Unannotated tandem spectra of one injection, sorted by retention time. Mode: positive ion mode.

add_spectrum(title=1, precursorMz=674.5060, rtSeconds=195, data=[(674.508, 105), (233.152, 443), (184.046, 85), (176.106, 84), (175.104, 743), (131.035, 182), (117.053, 999), (115.037, 75), (103.035, 76), (99.039, 69)])

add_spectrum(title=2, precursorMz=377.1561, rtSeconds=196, data=[(359.143, 404), (258.056, 219), (257.054, 999), (219.033, 440), (203.037, 317), (193.074, 560), (175.083, 215), (157.070, 587), (133.029, 294), (115.016, 198)])

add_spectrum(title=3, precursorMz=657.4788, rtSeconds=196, data=[(655.371, 231), (367.116, 109), (341.143, 99), (276.178, 143), (233.151, 173), (199.145, 197), (175.104, 509), (133.050, 159), (117.053, 999), (115.036, 115)])

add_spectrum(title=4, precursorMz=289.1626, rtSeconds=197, data=[(271.151, 219), (244.157, 168), (243.153, 999), (228.128, 106), (213.103, 145), (201.065, 87), (200.130, 44), (185.105, 75), (173.067, 96), (145.068, 98)])

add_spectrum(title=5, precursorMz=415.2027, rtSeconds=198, data=[(413.281, 27), (283.242, 18), (135.045, 173), (133.066, 21), (133.029, 58), (120.051, 107), (119.047, 999), (117.033, 35), (107.045, 122), (91.011, 54)])

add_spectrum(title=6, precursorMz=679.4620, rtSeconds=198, data=[(679.462, 999), (677.446, 215), (388.183, 17), (348.120, 31), (346.123, 46), (335.204, 40), (317.160, 31), (184.046, 30), (159.086, 19), (133.049, 16)])

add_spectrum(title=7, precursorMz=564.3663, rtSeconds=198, data=[(561.355, 139), (317.159, 119), (289.163, 379), (276.177, 166), (272.154, 178), (271.151, 999), (243.153, 300), (220.111, 86), (217.134, 81), (161.065, 181)])

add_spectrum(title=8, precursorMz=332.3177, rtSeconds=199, data=[(332.318, 742), (241.252, 143), (240.247, 999), (194.078, 159), (193.074, 87), (179.052, 42), (116.019, 44), (115.016, 119), (92.014, 88), (91.011, 986)])

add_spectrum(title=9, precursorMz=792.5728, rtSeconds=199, data=[(792.573, 148), (371.216, 107), (327.187, 97), (283.158, 122), (221.116, 114), (177.083, 491), (175.067, 82), (133.051, 999), (131.034, 80), (89.016, 535)])

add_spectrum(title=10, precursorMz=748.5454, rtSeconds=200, data=[(748.545, 96), (371.216, 69), (327.188, 117), (283.158, 104), (239.128, 80), (221.114, 94), (177.084, 406), (133.051, 999), (131.035, 219), (89.016, 465)])

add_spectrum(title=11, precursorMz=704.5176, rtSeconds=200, data=[(371.219, 67), (327.188, 88), (283.158, 120), (239.128, 79), (221.115, 68), (195.096, 77), (177.083, 416), (133.050, 999), (89.016, 582), (87.000, 68)])

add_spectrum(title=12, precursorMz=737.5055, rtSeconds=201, data=[(737.505, 999), (117.052, 7)])

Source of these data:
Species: Pseudo-nitzschia multistriata
Mass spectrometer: impact HD
Sample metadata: material: culture supernatant (exometabolome); extract: methanol; C18 solid phase extraction
Title: Pseudo-nitzschia multistriata
Repository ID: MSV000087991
